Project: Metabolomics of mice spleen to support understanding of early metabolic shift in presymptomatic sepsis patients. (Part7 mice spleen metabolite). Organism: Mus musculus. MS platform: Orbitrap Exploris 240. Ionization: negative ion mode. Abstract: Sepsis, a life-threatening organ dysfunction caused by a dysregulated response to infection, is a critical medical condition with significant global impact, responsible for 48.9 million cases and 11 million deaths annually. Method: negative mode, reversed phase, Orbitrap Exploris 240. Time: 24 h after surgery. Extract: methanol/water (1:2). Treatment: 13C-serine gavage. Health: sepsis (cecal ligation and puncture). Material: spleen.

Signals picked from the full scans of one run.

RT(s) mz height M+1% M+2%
7 125.873 1.1e6 - -
8 211.918 6.0e5 3 35
9 135.902 1.8e6 - -
9 221.947 9.6e5 - -
11 102.949 6.0e5 - -
14 146.939 2.3e6 - -
14 190.928 1.4e6 3 -
14 231.932 6.8e5 - -
14 336.859 6.3e5 10 21
14 102.949 8.6e5 - -
17 102.949 6.2e5 - -
18 132.868 1.7e6 - -
18 134.865 1.5e6 - -
18 155.874 6.8e5 - -
31 125.873 1.5e6 - -
32 127.870 9.9e5 - -
32 137.899 6.7e5 - -
39 125.873 1.4e6 - -
43 215.868 1.9e6 - -
43 217.866 1.2e6 - -
46 137.899 5.9e5 - -
52 127.870 8.9e5 - -
55 235.926 3.3e6 - -
55 145.931 3.0e6 3 1
55 225.897 2.5e6 4 33
55 135.902 2.2e6 2 31
55 198.936 1.3e6 - -
55 197.902 6.9e5 - -
57 178.978 4.6e6 4 14
57 206.973 3.7e6 4 2
60 207.931 1.3e6 3 -
61 158.978 5.6e6 12 15
61 174.956 4.9e6 4 1
61 272.959 2.8e6 28 27
61 130.984 2.3e6 2 17
61 146.961 1.0e6 - -
61 288.936 9.7e5 14 13
61 114.989 8.1e5 12 19
61 304.908 7.3e5 19 17
64 145.098 1.5e6 - -
65 96.970 1.4e7 - -
65 112.986 9.3e6 2 -
65 128.960 6.5e6 - -
65 164.957 2.2e6 - -
65 180.931 2.0e6 - -
65 280.908 1.9e6 - -
65 286.874 1.9e6 - -
65 264.934 1.3e6 - -
65 180.973 6.3e5 - -
65 232.902 6.2e5 - -
65 232.130 5.9e5 10 -
66 78.959 3.3e6 - -
66 140.012 3.9e6 - -
66 259.022 3.2e6 8 3
67 197.808 3.9e7 - -
67 195.811 3.1e7 - -
67 199.805 1.9e7 - -
67 160.842 1.2e7 3 101
67 104.035 4.1e6 4 1
67 164.836 4.0e6 - -
67 201.802 3.5e6 - -
67 132.868 1.6e6 - -
67 134.865 1.4e6 - -
67 216.135 1.1e6 7 -
67 158.847 7.6e5 - -
67 205.840 7.4e5 - -
67 207.837 7.3e5 - -
68 132.030 1.3e7 5 1
68 131.046 2.2e6 5 -
68 202.079 1.2e6 15 -
68 286.978 1.0e6 - -
68 225.062 8.9e5 12 -
68 88.040 7.4e5 - -
68 271.004 7.1e5 - -
68 129.019 5.8e5 - -
68 124.007 3.3e7 3 5
68 154.062 3.2e6 7 -
68 104.035 2.2e6 8 2
68 249.022 2.0e6 - -
68 191.020 1.9e6 8 -
68 110.985 1.7e6 - -
68 147.030 7.4e5 8 -
68 307.073 6.1e5 - -
69 228.064 1.7e6 8 -
69 168.043 1.7e6 - -
70 231.932 1.9e7 - -
70 187.942 1.6e7 - -
70 218.078 2.8e6 11 -
70 232.931 2.0e6 18 -
70 214.049 1.7e6 8 -
70 188.942 1.7e6 15 -
70 241.094 1.3e6 11 -
70 191.067 1.2e6 11 -
70 157.931 1.0e6 - -
70 229.937 8.6e5 8 14
70 185.947 8.0e5 - -
70 143.952 7.3e5 - -
70 175.942 6.1e5 - -
70 161.057 2.3e6 6 -
70 201.052 1.4e6 9 -
70 196.029 7.2e5 - -
71 274.141 1.9e6 11 -
71 324.094 1.5e6 16 -
72 175.073 2.5e7 7 1
72 145.062 7.2e6 6 -
72 118.051 5.4e6 4 -
72 225.099 2.7e6 9 -
72 195.051 2.6e6 9 -
72 74.025 1.2e6 - -
72 258.979 7.3e5 - -
72 173.104 9.5e6 6 -
72 219.062 7.4e6 9 2
72 131.083 2.6e6 5 -
72 202.084 1.6e6 10 -
73 245.043 4.7e6 8 2
73 189.052 3.7e6 7 2
73 302.101 1.8e6 12 -
73 165.041 1.3e6 6 -
73 171.041 9.5e5 - -
73 242.080 7.9e5 12 -
74 146.046 2.2e7 6 1
74 128.035 1.8e6 6 -
74 246.073 9.1e5 11 -
74 102.056 7.9e5 - -
74 205.083 6.1e6 8 1
74 126.905 1.5e6 - -
74 300.040 1.3e6 9 -
75 215.033 2.6e6 9 34
75 232.094 2.0e6 12 -
75 68.996 1.0e6 - -
75 367.105 8.8e5 15 -
75 333.178 8.2e5 14 -
75 247.057 8.2e5 13 -
75 229.047 6.9e5 10 -
76 203.067 7.3e6 7 -
76 179.056 1.1e6 9 -
76 209.067 6.6e5 - -
76 120.013 5.9e5 - -
77 293.049 8.3e5 11 -
77 323.060 7.5e5 13 -
77 89.024 7.4e5 - -
79 244.142 1.2e6 8 -
80 185.022 9.9e6 5 1
80 256.060 5.7e6 11 32
80 406.112 3.4e6 16 -
80 216.099 2.7e6 10 -
80 334.076 2.5e6 15 3
80 233.078 2.4e6 8 1
80 175.072 2.1e6 7 -
80 145.062 1.2e6 6 -
80 260.089 7.3e5 12 -
80 283.079 6.8e5 12 3
81 262.105 7.5e5 10 9
81 301.163 7.1e5 11 -
81 368.059 5.9e5 15 7
83 300.040 1.6e6 9 4
83 189.088 2.2e6 9 -
83 273.121 7.3e5 11 -
83 160.842 6.3e5 3 98
84 246.110 1.3e6 11 -
85 261.073 2.5e6 11 2
86 233.078 3.3e6 10 -
86 235.040 1.5e6 7 4
87 287.052 1.5e6 13 -
87 185.057 9.0e5 8 -
88 159.078 6.9e6 6 -
88 219.099 2.3e6 8 -
88 302.147 2.0e6 11 1
88 203.067 1.6e6 11 -
88 380.168 2.3e6 19 -
88 256.060 1.6e6 11 30
88 334.076 1.6e6 14 3
91 225.897 8.8e5 - -
91 178.978 8.6e5 4 11
91 206.973 7.4e5 - -
91 135.902 7.1e5 - -
91 215.869 6.5e5 - -
91 125.873 6.2e5 - -
93 217.083 3.6e7 9 1
93 247.094 8.7e6 10 -
93 381.115 3.2e6 - -
93 425.081 2.8e6 20 -
93 274.105 2.8e6 - -
93 231.932 2.6e6 - -
93 261.073 2.4e6 11 -
93 189.088 2.3e6 - -
93 187.942 2.3e6 - -
93 244.167 2.2e6 13 -
93 159.078 2.1e6 6 -
93 243.062 2.1e6 10 -
93 203.067 1.7e6 - -
93 216.099 1.6e6 12 -
93 199.072 1.4e6 - -
93 383.077 1.3e6 - -
93 219.099 1.2e6 - -
93 88.040 1.1e6 - -
93 191.050 1.0e6 - -
93 202.079 1.0e6 12 -
93 229.083 8.8e5 - -
93 235.039 7.6e5 - -
93 185.057 7.5e5 - -
93 413.087 6.7e5 - -
93 233.078 6.3e5 - -
93 177.034 6.2e5 - -
94 226.996 1.1e7 8 32
94 305.013 6.9e6 10 3
94 112.986 5.6e6 2 -
94 173.009 5.1e6 7 1
94 99.009 2.3e6 6 -
94 191.020 1.4e6 9 -
94 129.019 1.2e6 7 -
94 347.026 1.2e6 14 -
94 142.999 9.0e5 5 -
94 111.009 8.7e5 6 -
94 254.015 7.8e5 9 -
94 208.986 7.7e5 7 28
94 365.036 6.5e5 15 -
94 287.002 6.5e5 9 -
94 253.131 4.7e6 11 -
95 112.986 4.6e6 2 -
95 358.045 6.1e5 13 -
96 166.018 8.7e6 4 4
96 133.014 2.7e6 5 1
97 275.089 2.5e6 11 2
104 225.897 1.7e6 3 33
104 215.868 1.4e6 2 62
104 135.902 1.4e6 - -
104 125.873 1.1e6 2 70
106 178.978 1.1e6 4 11
106 206.973 9.7e5 5 2
106 201.136 6.2e5 10 -
107 235.926 1.8e6 - -
107 230.115 1.3e6 10 -
108 358.209 2.2e6 16 -
108 145.931 1.7e6 - -
110 332.068 5.5e6 13 2
110 403.141 1.1e6 17 -
110 288.078 1.1e6 11 -
110 378.073 1.1e6 15 -
110 449.147 1.0e6 - -
110 217.004 9.7e5 3 -
110 262.002 8.2e5 6 3
110 270.010 5.9e5 8 7
110 260.994 1.2e6 - -
114 203.104 9.6e6 10 1
114 327.969 1.5e6 12 57
114 337.998 1.1e6 10 30
114 348.026 1.1e6 11 -
114 173.093 7.9e5 - -
115 272.173 1.5e6 13 -
119 317.937 9.4e5 11 59
122 225.897 1.7e6 4 35
122 215.868 1.5e6 2 63
122 125.873 1.3e6 - -
122 127.870 8.5e5 - -
123 135.902 1.4e6 3 30
123 207.931 5.8e5 3 -
125 174.041 7.8e5 8 -
126 89.024 1.7e7 4 1
126 231.967 2.0e6 4 2
126 187.042 1.7e6 8 -
127 231.099 4.3e6 10 1
130 244.130 1.3e6 13 -
133 217.119 3.7e6 10 1
133 341.984 9.3e5 13 66
133 352.013 7.4e5 11 32
135 125.873 7.3e5 - -
135 306.050 1.1e6 9 -
136 100.934 1.1e6 - -
137 215.869 9.8e5 2 64
138 225.897 1.4e6 - -
140 396.012 3.5e6 18 8
140 292.966 1.5e6 - -
140 231.932 1.5e6 - -
140 442.017 1.3e6 16 8
140 187.942 1.2e6 - -
140 148.044 8.7e5 5 5
140 451.905 5.9e5 26 -
140 545.063 5.9e5 - -
144 125.873 1.3e6 - -
149 258.182 2.7e6 12 1
149 306.077 1.6e6 12 8
149 68.996 7.5e5 - -
150 111.020 7.2e5 5 -
153 125.873 1.4e6 - -
158 128.035 9.9e5 6 -
158 252.900 9.4e5 - -
158 262.929 8.4e5 6 32
158 254.897 5.9e5 - -
160 100.934 6.6e5 - -
161 125.873 1.3e6 - -
163 258.182 3.7e6 12 1
163 178.978 9.8e5 4 9
163 206.973 8.4e5 5 2
166 267.146 2.2e6 14 1
171 225.897 2.2e6 - -
171 215.869 1.7e6 2 65
171 125.873 1.5e6 - -
171 227.894 7.1e5 - -
172 127.870 9.5e5 3 15
183 245.114 1.6e6 11 1
185 187.109 3.1e6 9 1
185 332.031 1.2e6 11 2
185 322.003 9.8e5 10 32
185 311.974 6.7e5 9 61
190 135.902 1.7e6 1 1
190 127.870 9.3e5 - -
201 242.078 1.4e6 10 1
205 215.868 1.9e6 - -
205 125.873 1.3e6 3 66
209 127.870 8.9e5 3 -
213 173.093 2.2e6 7 2
219 125.873 1.5e6 - -
219 217.866 1.2e6 - -
219 127.870 9.7e5 - -
219 100.934 6.9e5 - -
223 125.873 1.1e6 - -
226 207.931 8.3e5 - -
227 244.130 1.3e6 10 1
227 167.021 8.1e5 7 -
230 360.099 3.0e6 17 2
230 275.010 1.8e6 - -
230 406.104 7.9e5 20 4
230 68.996 6.0e5 - -
235 215.868 1.7e6 2 61
235 125.873 1.4e6 2 49
235 197.902 6.2e5 - -
237 227.894 7.6e5 4 -
241 285.073 9.6e5 - -
242 187.109 9.4e5 8 -
242 68.996 5.8e5 - -
243 125.873 7.1e5 - -
247 225.897 2.4e6 - -
247 235.926 2.4e6 5 -
247 135.902 2.0e6 - -
247 125.873 1.4e6 - -
247 100.934 7.1e5 - -
247 137.899 6.2e5 - -
248 145.931 2.6e6 2 1
249 275.010 1.9e6 - -
250 360.099 6.6e6 18 -
250 406.104 2.9e6 16 -
250 231.020 1.2e6 4 -
251 491.194 3.1e6 23 4
251 276.018 2.1e6 9 3
251 445.188 1.6e6 23 5
251 316.109 1.3e6 15 2
251 576.283 1.1e6 33 6
251 265.989 9.6e5 9 32
252 219.081 5.9e5 8 5
255 217.119 1.8e6 12 2
257 135.031 5.9e6 7 1
259 286.188 1.1e6 13 -
259 235.926 2.1e6 - -
259 206.973 8.4e5 - -
260 225.897 1.3e6 2 35
260 135.902 1.1e6 2 31
260 178.978 7.7e5 4 12
260 215.868 6.4e5 2 67
260 125.873 5.8e5 - -
263 226.083 1.3e6 8 -
263 272.089 9.6e5 - -
264 217.119 3.0e7 11 1
264 262.087 4.9e6 10 4
264 435.246 1.9e6 22 -
264 187.109 1.3e6 10 -
264 480.214 7.5e5 28 -
264 244.130 6.5e5 12 -
265 231.932 2.7e6 - -
265 267.099 2.1e6 14 -
265 180.067 2.0e6 9 -
265 187.942 2.0e6 - -
265 68.996 1.4e6 - -
265 582.280 9.2e5 31 -
266 286.188 3.9e6 12 1
266 336.168 9.7e5 16 -
266 381.189 8.6e5 18 -
267 205.065 2.4e6 8 4
267 708.380 1.1e6 79 -
267 219.081 2.3e6 9 4
268 308.162 1.4e6 16 -
268 267.146 1.0e6 13 -
270 464.263 6.3e5 22 -
271 277.086 3.1e6 11 4
271 611.145 2.3e6 28 22
273 151.026 1.2e7 7 1
273 245.114 3.7e6 12 1
273 265.019 7.4e5 11 -
275 258.146 3.5e6 12 -
275 295.094 2.4e6 13 -
275 759.439 2.0e6 41 9
275 308.125 6.9e5 - -
275 502.216 6.4e5 - -
276 243.062 1.7e7 11 2
276 279.039 9.4e6 11 32
276 231.135 7.2e6 11 -
276 475.205 6.5e6 26 5
276 289.068 2.6e6 12 -
276 281.114 1.1e6 14 -
276 202.079 8.6e5 16 -
